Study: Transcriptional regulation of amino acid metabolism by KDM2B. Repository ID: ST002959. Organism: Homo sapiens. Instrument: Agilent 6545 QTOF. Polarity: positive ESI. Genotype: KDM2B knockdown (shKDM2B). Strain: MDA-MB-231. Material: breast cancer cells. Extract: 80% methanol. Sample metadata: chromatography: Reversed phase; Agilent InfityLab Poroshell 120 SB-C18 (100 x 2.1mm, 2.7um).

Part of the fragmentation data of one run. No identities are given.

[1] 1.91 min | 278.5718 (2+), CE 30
71.342, 9
76.040, 12
84.045, 100
122.028, 9
130.051, 93
149.023, 36
177.032, 26
223.076, 9
231.045, 13
235.019, 13
238.544, 7
251.072, 14
261.186, 8
298.053, 24

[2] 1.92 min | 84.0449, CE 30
55.055, 1
56.050, 21
84.045, 100

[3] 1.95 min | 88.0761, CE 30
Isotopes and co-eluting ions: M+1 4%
56.050, 1
58.066, 1
60.046, 1
69.071, 1
70.066, 23
71.014, 1
72.999, 2
88.076, 100

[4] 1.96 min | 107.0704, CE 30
60.045, 100
79.055, 68
80.050, 80

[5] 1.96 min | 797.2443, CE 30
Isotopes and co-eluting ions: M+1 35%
152.032, 100
153.035, 4
281.075, 14

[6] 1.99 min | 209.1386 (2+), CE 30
60.045, 10
69.071, 8
70.382, 6
80.949, 5
84.081, 5
86.097, 100
129.019, 5
130.086, 4
147.030, 6
149.961, 5
175.024, 5
189.159, 10
304.188, 90
305.192, 12

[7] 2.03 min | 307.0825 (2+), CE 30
76.040, 25
84.045, 97
130.051, 100
162.022, 13
177.033, 31
179.049, 30
209.005, 8
211.020, 9
231.044, 38
233.059, 8
235.022, 20
243.044, 13
257.075, 11
355.072, 14

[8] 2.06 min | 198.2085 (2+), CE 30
58.066, 87
69.946, 11
74.097, 27
84.081, 5
97.728, 4
100.076, 8
111.118, 5
121.101, 5
140.144, 100
141.147, 11
198.208, 20
256.275, 70
257.279, 11
282.289, 17

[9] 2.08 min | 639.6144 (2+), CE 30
177.033, 29
199.072, 12
211.020, 17
231.044, 78
235.019, 16
288.066, 19
289.019, 26
317.013, 25
355.071, 100
356.076, 13
361.003, 18
409.083, 21
484.115, 25
538.125, 16

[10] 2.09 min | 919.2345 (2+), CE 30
177.033, 17
209.006, 8
211.020, 10
231.045, 39
235.019, 13
288.067, 6
355.077, 100
356.075, 12
409.082, 20
466.112, 6
484.120, 44
538.124, 16
595.154, 13
613.164, 23

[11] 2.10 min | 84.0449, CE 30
55.055, 1
56.050, 20
57.035, 1
70.028, 1
84.045, 100

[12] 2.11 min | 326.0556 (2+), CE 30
84.045, 40
98.984, 100
130.049, 36
174.993, 19
181.061, 29
233.025, 19
239.026, 28
257.078, 58
261.534, 17
272.028, 16
312.050, 17
344.021, 40
362.033, 19
378.014, 29

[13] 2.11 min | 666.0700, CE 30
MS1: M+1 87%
179.049, 24
227.999, 27
229.983, 39
231.044, 78
271.989, 29
273.971, 53
284.034, 30
288.066, 91
289.019, 100
317.015, 26
318.949, 31
359.994, 56
362.011, 59
393.984, 31

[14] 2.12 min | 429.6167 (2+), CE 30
71.086, 11
76.040, 22
84.045, 49
113.035, 20
130.051, 100
136.062, 14
177.032, 22
179.049, 9
212.053, 10
231.045, 25
235.022, 13
243.044, 11
308.090, 23
355.071, 41

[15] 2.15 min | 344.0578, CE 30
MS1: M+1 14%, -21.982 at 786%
124.038, 6
144.959, 3
152.032, 67
169.010, 4
170.042, 100
185.960, 3
197.005, 8
215.016, 98
225.967, 5
226.975, 3
238.974, 12
280.120, 3
284.038, 7
344.058, 79

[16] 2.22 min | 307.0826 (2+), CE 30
76.040, 23
84.045, 98
130.050, 100
162.022, 14
177.033, 32
179.049, 27
209.006, 9
211.020, 9
231.045, 38
233.059, 8
235.022, 21
243.044, 12
257.075, 13
355.072, 17

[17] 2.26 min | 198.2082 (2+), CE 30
58.066, 97
74.097, 31
83.086, 5
95.086, 5
100.076, 8
139.040, 12
140.144, 100
141.147, 7
152.071, 49
181.050, 23
198.209, 22
256.275, 72
257.278, 11
282.290, 14

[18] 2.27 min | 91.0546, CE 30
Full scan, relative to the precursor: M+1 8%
55.935, 1
56.991, 1
65.040, 14
72.082, 24
72.938, 4
73.085, 2
91.055, 100

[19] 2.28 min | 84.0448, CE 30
55.055, 1
56.050, 19
70.006, 1
84.045, 100

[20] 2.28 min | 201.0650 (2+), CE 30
56.050, 31
74.025, 28
102.055, 8
114.056, 2
136.062, 100
137.067, 4
164.057, 3
165.055, 2
192.552, 12
193.053, 3
300.074, 10
310.099, 3

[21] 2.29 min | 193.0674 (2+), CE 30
56.050, 44
61.012, 3
76.023, 5
88.022, 22
89.941, 4
107.951, 3
136.062, 100
137.067, 4
146.027, 4
164.058, 3
170.065, 81
170.567, 13
236.078, 4
284.079, 18

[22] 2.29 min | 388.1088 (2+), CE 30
74.007, 26
76.040, 24
84.045, 44
127.039, 19
130.049, 95
134.028, 25
136.062, 100
137.067, 16
177.033, 40
208.060, 17
231.045, 24
243.044, 20
355.072, 25
386.102, 20

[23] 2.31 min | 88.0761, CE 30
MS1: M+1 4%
56.050, 1
68.050, 1
69.071, 1
70.066, 25
71.014, 1
72.045, 1
72.999, 2
88.076, 100

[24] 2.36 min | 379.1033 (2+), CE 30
69.034, 16
74.006, 28
76.040, 25
84.045, 55
127.039, 20
130.050, 100
177.033, 42
208.060, 24
231.045, 30
235.019, 12
238.073, 11
243.044, 23
355.072, 15
386.102, 21

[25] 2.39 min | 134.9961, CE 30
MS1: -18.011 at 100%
55.935, 21
84.960, 83
90.890, 20
91.055, 78
107.049, 100
119.050, 25

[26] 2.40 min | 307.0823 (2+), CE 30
71.368, 10
76.022, 31
84.045, 79
130.049, 100
131.045, 9
162.022, 44
177.032, 29
179.049, 51
211.020, 8
231.045, 32
233.060, 18
235.022, 15
257.075, 10
355.071, 11

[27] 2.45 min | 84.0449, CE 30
55.055, 1
56.050, 20
84.045, 100

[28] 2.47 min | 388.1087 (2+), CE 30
69.034, 12
70.773, 14
74.007, 32
76.040, 26
84.045, 44
127.039, 12
130.050, 100
177.033, 40
208.060, 18
231.045, 20
235.022, 11
243.044, 24
355.071, 18
386.103, 23

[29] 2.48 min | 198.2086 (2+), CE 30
58.066, 99
69.071, 6
72.045, 6
74.097, 29
100.076, 9
111.118, 5
140.144, 100
141.147, 8
143.155, 5
161.664, 7
198.208, 22
256.275, 77
257.278, 9
282.289, 13

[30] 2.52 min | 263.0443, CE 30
86.097, 100
132.102, 92
158.027, 4
173.948, 6
176.036, 2

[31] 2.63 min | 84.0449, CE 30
55.055, 1
56.050, 18
71.953, 1
84.045, 100

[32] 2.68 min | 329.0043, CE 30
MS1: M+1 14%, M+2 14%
70.908, 3
86.097, 8
98.984, 100
174.993, 8
176.067, 7
176.990, 2
311.029, 3

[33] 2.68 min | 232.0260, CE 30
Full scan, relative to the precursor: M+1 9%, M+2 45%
86.097, 100
101.964, 3
120.066, 5
158.027, 3
174.129, 3
188.036, 9
204.031, 5
232.027, 5

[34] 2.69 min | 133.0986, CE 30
50.550, 9
63.272, 9
69.230, 8
70.325, 38
84.740, 10
86.097, 100
87.101, 32
97.736, 9

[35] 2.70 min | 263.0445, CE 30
86.097, 99
132.102, 100
158.027, 6
176.037, 3

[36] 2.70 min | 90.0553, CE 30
50.897, 3
60.045, 4
70.066, 8
71.069, 14
71.930, 4
72.082, 100
72.938, 11

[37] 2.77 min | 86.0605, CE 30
53.003, 32
69.071, 100

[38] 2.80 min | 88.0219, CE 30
56.050, 4
68.050, 3
69.071, 5
70.066, 100
72.999, 7

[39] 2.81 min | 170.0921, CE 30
72.045, 39
83.086, 10
89.072, 100
92.050, 13
93.057, 12
110.072, 18
152.082, 96
157.018, 6

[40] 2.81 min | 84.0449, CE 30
55.055, 1
56.050, 18
70.986, 1
84.045, 100

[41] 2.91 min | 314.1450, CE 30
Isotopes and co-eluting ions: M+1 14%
137.046, 100
138.051, 3

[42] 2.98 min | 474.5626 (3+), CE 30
129.102, 81
148.060, 18
185.056, 100
187.108, 31
203.068, 49
217.082, 26
230.151, 25
231.061, 40
489.264, 29
489.767, 21
538.267, 15
546.776, 20
654.328, 17
748.381, 28

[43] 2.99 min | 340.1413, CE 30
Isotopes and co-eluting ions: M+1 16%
98.848, 3
126.727, 3
137.046, 100
141.713, 3
265.876, 3
272.412, 3

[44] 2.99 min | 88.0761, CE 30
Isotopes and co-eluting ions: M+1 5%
56.051, 1
68.050, 1
69.071, 1
70.066, 25
71.014, 1
72.999, 2
88.076, 100

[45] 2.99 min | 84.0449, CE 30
55.055, 1
56.050, 19
84.045, 100

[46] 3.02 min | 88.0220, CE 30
56.051, 3
68.050, 2
69.071, 5
70.066, 100
72.999, 7

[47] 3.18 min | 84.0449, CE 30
55.055, 1
56.050, 20
84.045, 100

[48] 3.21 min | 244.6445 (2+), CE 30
84.045, 19
86.097, 47
113.035, 6
129.066, 32
158.093, 7
175.118, 44
197.128, 56
198.132, 6
215.141, 6
229.128, 7
229.929, 8
246.157, 100
247.160, 10
359.245, 7

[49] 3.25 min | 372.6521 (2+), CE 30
57.070, 4
70.066, 50
71.086, 4
75.026, 4
84.081, 7
110.072, 7
116.071, 5
117.074, 5
129.102, 100
156.078, 12
240.134, 9
258.146, 5
583.246, 5
647.242, 4

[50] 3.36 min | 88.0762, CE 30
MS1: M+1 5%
56.050, 1
60.046, 1
68.050, 1
69.071, 1
70.066, 25
72.999, 2
88.076, 100

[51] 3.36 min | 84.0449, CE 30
55.055, 1
56.050, 19
71.952, 1
84.045, 100

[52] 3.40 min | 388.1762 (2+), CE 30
70.066, 7
74.061, 15
86.061, 20
98.061, 8
110.061, 8
129.055, 6
158.081, 12
176.092, 42
221.127, 10
228.619, 6
246.120, 10
263.146, 100
264.153, 7
600.255, 16

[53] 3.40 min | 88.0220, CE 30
56.050, 3
68.050, 2
69.071, 7
70.066, 100
72.999, 7

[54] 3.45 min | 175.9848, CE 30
88.022, 100
89.025, 3
114.957, 11
115.964, 6
116.973, 5
117.980, 10
130.033, 84
131.036, 5
132.967, 6
161.009, 3
161.971, 3

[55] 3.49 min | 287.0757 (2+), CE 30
71.134, 5
73.481, 2
97.029, 28
107.049, 4
111.117, 2
112.051, 100
113.055, 4
119.086, 21
135.080, 9
136.062, 59
250.094, 2
268.106, 5
322.122, 2
339.331, 2

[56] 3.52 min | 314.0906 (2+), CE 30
76.040, 10
84.045, 100
90.055, 33
91.055, 15
130.051, 99
144.066, 15
177.033, 11
191.048, 17
199.072, 9
231.044, 58
235.022, 9
249.036, 10
308.089, 14
369.092, 13

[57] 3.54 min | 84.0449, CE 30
55.055, 1
56.050, 20
84.045, 100

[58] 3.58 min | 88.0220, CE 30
56.051, 4
58.066, 2
68.050, 3
69.071, 9
70.066, 100
72.999, 9

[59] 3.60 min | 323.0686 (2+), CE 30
76.040, 27
84.045, 88
130.049, 100
131.045, 12
162.022, 16
179.049, 31
209.006, 13
210.012, 8
231.044, 20
257.079, 9
266.995, 18
339.060, 17
340.062, 9
387.046, 8

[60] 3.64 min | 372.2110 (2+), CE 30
57.071, 32
60.057, 41
70.066, 97
71.086, 36
75.027, 20
112.087, 26
117.074, 31
175.120, 85
225.173, 20
363.696, 29
372.212, 100
474.231, 24
569.304, 26
587.315, 20
